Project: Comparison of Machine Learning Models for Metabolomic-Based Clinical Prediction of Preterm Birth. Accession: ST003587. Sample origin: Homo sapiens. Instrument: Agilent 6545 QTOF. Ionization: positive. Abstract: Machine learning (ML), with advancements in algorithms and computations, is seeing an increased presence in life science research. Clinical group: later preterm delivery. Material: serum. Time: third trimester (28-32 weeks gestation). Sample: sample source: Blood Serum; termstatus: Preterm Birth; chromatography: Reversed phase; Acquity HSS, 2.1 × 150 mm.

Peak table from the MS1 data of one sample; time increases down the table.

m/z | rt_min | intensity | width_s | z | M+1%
209.114 | 7.16 | 3.1e3 | 4 | - | -
163.075 | 7.16 | 2.8e3 | 9 | - | -
205.119 | 7.16 | 1.5e3 | 4 | - | -
145.065 | 7.16 | 9.7e2 | 4 | - | -
117.069 | 7.16 | 7.8e2 | 3 | - | -
711.448 | 7.17 | 1.5e3 | 10 | - | -
433.760 | 7.17 | 1.0e3 | 9 | - | -
284.960 | 7.17 | 7.7e2 | 4 | - | -
537.302 | 7.17 | 7.3e2 | 3 | - | -
755.474 | 7.17 | 1.1e3 | 9 | 1 | 40
279.119 | 7.17 | 7.2e2 | 11 | - | -
328.096 | 7.18 | 1.8e3 | 4 | - | -
376.126 | 7.18 | 1.3e3 | 4 | - | -
286.958 | 7.18 | 7.2e2 | 4 | - | -
799.500 | 7.18 | 6.6e2 | 8 | 1 | 50
575.279 | 7.18 | 6.4e2 | 2 | - | -
359.137 | 7.18 | 3.7e3 | 4 | 1 | 14
382.144 | 7.18 | 3.1e3 | 5 | 1 | 17
239.163 | 7.18 | 2.8e3 | 3 | 1 | 16
125.096 | 7.18 | 2.0e3 | 4 | - | -
320.182 | 7.18 | 1.8e3 | 4 | - | -
615.307 | 7.18 | 1.6e3 | 3 | 1 | 23
609.290 | 7.18 | 1.2e3 | 3 | 1 | 41
185.569 | 7.18 | 1.1e3 | 4 | - | -
292.211 | 7.18 | 1.1e3 | 3 | - | -
603.279 | 7.18 | 9.6e2 | 2 | - | -
889.484 | 7.18 | 9.2e2 | 3 | 1 | 46
169.594 | 7.18 | 7.5e2 | 4 | - | -
370.127 | 7.18 | 5.4e2 | 2 | - | -
329.103 | 7.19 | 1.4e3 | 3 | 1 | 18
602.273 | 7.19 | 1.1e3 | 3 | - | -
221.154 | 7.19 | 9.4e2 | 4 | - | -
398.108 | 7.19 | 9.2e2 | 5 | - | -
203.094 | 7.19 | 8.4e2 | 4 | - | -
381.118 | 7.19 | 7.9e2 | 4 | - | -
209.049 | 7.19 | 7.0e2 | 3 | - | -
354.157 | 7.19 | 6.1e2 | 4 | - | -
678.303 | 7.19 | 6.0e2 | 2 | - | -
171.102 | 7.19 | 2.4e3 | 3 | - | -
158.154 | 7.19 | 1.7e3 | 4 | - | -
157.571 | 7.19 | 1.3e3 | 4 | - | -
301.198 | 7.20 | 2.5e3 | 4 | 1 | 16
455.271 | 7.20 | 2.1e3 | 10 | 2 | 51
369.122 | 7.20 | 8.5e2 | 4 | - | -
404.125 | 7.20 | 7.8e2 | 8 | - | -
648.333 | 7.21 | 1.2e3 | 4 | 1 | 37
373.218 | 7.21 | 8.0e2 | 7 | - | -
626.352 | 7.21 | 1.9e3 | 4 | 1 | 34
332.653 | 7.21 | 5.7e2 | 3 | - | -
477.286 | 7.22 | 1.7e3 | 10 | 2 | 46
499.297 | 7.22 | 1.5e3 | 9 | - | -
353.192 | 7.22 | 1.3e3 | 5 | - | -
252.635 | 7.22 | 5.8e2 | 3 | - | -
181.086 | 7.23 | 2.0e3 | 3 | - | -
466.314 | 7.23 | 1.9e3 | 3 | 1 | 25
324.213 | 7.23 | 6.8e2 | 5 | - | -
521.812 | 7.23 | 6.6e2 | 8 | - | -
160.544 | 7.23 | 5.7e2 | 3 | - | -
277.119 | 7.23 | 5.7e2 | 2 | - | -
223.096 | 7.23 | 2.1e3 | 4 | 1 | 15
488.298 | 7.23 | 1.8e3 | 4 | 1 | 25
285.166 | 7.23 | 5.8e2 | 14 | - | -
391.208 | 7.24 | 1.2e3 | 5 | - | -
543.323 | 7.24 | 8.4e2 | 9 | - | -
313.160 | 7.24 | 8.4e2 | 3 | - | -
339.177 | 7.24 | 2.4e3 | 5 | 1 | 21
217.119 | 7.24 | 1.2e3 | 4 | - | -
499.799 | 7.24 | 7.9e2 | 8 | - | -
412.282 | 7.24 | 5.5e2 | 3 | - | -
330.263 | 7.24 | 5.4e2 | 4 | - | -
521.311 | 7.25 | 1.3e3 | 8 | - | -
358.182 | 7.25 | 6.4e2 | 2 | - | -
369.223 | 7.25 | 6.4e2 | 4 | - | -
190.000 | 7.25 | 6.0e2 | 4 | - | -
253.104 | 7.25 | 5.7e2 | 6 | - | -
131.001 | 7.25 | 4.0e3 | 5 | - | -
309.166 | 7.25 | 3.4e3 | 4 | 1 | 17
375.220 | 7.25 | 1.5e3 | 3 | 2 | 38
313.096 | 7.25 | 1.4e3 | 5 | 1 | 23
531.282 | 7.25 | 1.2e3 | 3 | 1 | 30
318.074 | 7.25 | 5.5e2 | 4 | - | -
320.100 | 7.26 | 3.8e3 | 4 | 1 | 13
172.028 | 7.26 | 2.1e3 | 4 | - | -
170.083 | 7.26 | 1.7e3 | 5 | 2 | 21
327.140 | 7.26 | 1.4e3 | 5 | - | -
490.221 | 7.26 | 1.0e3 | 3 | 1 | 30
109.101 | 7.26 | 9.9e2 | 5 | - | -
371.098 | 7.26 | 5.5e2 | 4 | - | -
127.112 | 7.27 | 3.3e3 | 4 | 1 | 11
345.223 | 7.27 | 2.5e3 | 9 | 1 | 17
521.262 | 7.27 | 1.5e3 | 3 | 1 | 29
150.072 | 7.27 | 1.4e3 | 4 | - | -
188.000 | 7.27 | 1.3e3 | 4 | - | -
57.069 | 7.27 | 1.2e3 | 5 | - | -
538.252 | 7.27 | 1.0e3 | 3 | - | -
230.144 | 7.27 | 8.2e2 | 3 | - | -
405.077 | 7.27 | 6.9e2 | 4 | - | -
565.337 | 7.27 | 6.7e2 | 9 | - | -
145.122 | 7.27 | 5.9e2 | 3 | - | -
112.991 | 7.27 | 5.8e2 | 5 | - | -
